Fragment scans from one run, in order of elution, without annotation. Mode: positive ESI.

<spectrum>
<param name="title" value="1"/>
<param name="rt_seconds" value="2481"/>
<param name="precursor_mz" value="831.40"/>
<mzs>389.90 574.92 575.93 608.97 615.04 616.24 617.48 678.26 728.85 734.58 754.86 795.11 812.64 831.40</mzs>
<intensities>16 43 10 8 14 9 100 9 16 8 7 15 25 69</intensities>
</spectrum>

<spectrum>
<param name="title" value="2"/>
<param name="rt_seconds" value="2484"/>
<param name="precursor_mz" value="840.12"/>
<mzs>330.99 358.58 397.11 437.36 443.87 464.14 481.96 570.85 598.04 613.23 707.37 752.12 794.44 822.04</mzs>
<intensities>11 22 81 25 39 25 62 100 15 11 23 25 13 44</intensities>
</spectrum>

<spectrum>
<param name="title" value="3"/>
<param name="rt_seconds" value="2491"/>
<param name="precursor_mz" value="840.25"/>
<mzs>315.03 330.96 358.88 397.15 443.71 463.70 481.99 543.80 571.04 609.71 645.45 795.34 822.12 840.01</mzs>
<intensities>10 17 10 19 47 12 35 14 99 9 15 10 100 14</intensities>
</spectrum>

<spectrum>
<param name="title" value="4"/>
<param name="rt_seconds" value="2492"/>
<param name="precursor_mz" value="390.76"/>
<mzs>148.95 166.59 189.50 260.50 278.90 353.86 357.81 370.79 391.06</mzs>
<intensities>100 46 27 21 51 3 17 5 8</intensities>
</spectrum>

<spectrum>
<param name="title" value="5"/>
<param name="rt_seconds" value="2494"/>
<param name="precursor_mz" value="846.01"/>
<mzs>335.75 395.48 589.13 607.16 608.92 631.78 649.87 672.36 687.39 692.03 729.86 730.91 763.94 808.07</mzs>
<intensities>17 20 59 25 100 31 17 29 19 19 17 76 21 28</intensities>
</spectrum>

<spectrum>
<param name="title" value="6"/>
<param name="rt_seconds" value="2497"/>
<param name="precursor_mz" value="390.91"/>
<mzs>148.94 166.48 188.16 189.54 194.03 259.22 260.47 277.00 278.75 320.78</mzs>
<intensities>93 83 9 56 10 10 4 12 100 15</intensities>
</spectrum>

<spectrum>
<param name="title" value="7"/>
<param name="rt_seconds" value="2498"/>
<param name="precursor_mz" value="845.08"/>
<mzs>389.89 406.69 447.01 590.94 607.14 622.26 631.48 645.57 649.64 729.17 730.07 749.19 784.60 845.31</mzs>
<intensities>53 38 41 90 23 35 54 22 32 64 100 38 30 23</intensities>
</spectrum>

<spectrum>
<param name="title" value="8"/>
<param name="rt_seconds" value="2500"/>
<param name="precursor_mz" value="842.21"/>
<mzs>298.79 397.06 443.85 444.85 445.90 482.80 514.27 556.75 571.85 726.06 755.42 794.88 823.22 824.61</mzs>
<intensities>12 12 43 45 18 46 13 11 96 29 15 17 100 14</intensities>
</spectrum>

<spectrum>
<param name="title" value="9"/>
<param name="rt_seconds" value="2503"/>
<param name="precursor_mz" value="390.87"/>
<mzs>148.96 166.69 189.55 260.51 278.68</mzs>
<intensities>100 58 5 14 54</intensities>
</spectrum>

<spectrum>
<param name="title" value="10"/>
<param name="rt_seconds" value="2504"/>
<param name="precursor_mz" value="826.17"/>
<mzs>319.96 327.90 358.81 382.94 443.92 556.85 571.04 583.17 603.72 612.66 622.36 709.87 808.21 817.21</mzs>
<intensities>5 8 54 15 100 89 12 8 11 5 25 7 16 32</intensities>
</spectrum>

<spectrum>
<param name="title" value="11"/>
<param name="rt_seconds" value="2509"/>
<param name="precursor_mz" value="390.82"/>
<mzs>112.71 148.98 166.73 170.97 189.67 243.47 259.74 260.39 276.86 278.71 349.76 354.01 358.96 372.20</mzs>
<intensities>9 81 83 21 48 20 30 17 8 100 10 10 17 12</intensities>
</spectrum>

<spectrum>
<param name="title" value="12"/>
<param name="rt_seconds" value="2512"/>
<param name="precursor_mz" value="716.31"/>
<mzs>522.41 539.93 540.61 678.13 694.47</mzs>
<intensities>79 100 5 17 40</intensities>
</spectrum>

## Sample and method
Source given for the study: six distinct collections of cyanobacteria
Mass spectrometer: LCQ Classic
Preparation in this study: Cyanobacterial extracts fractionated into nine fractions by polarity; LC-MS/MS on an LCQ Classic.
Title: Molecular networking as a dereplication strategy-Figure 3
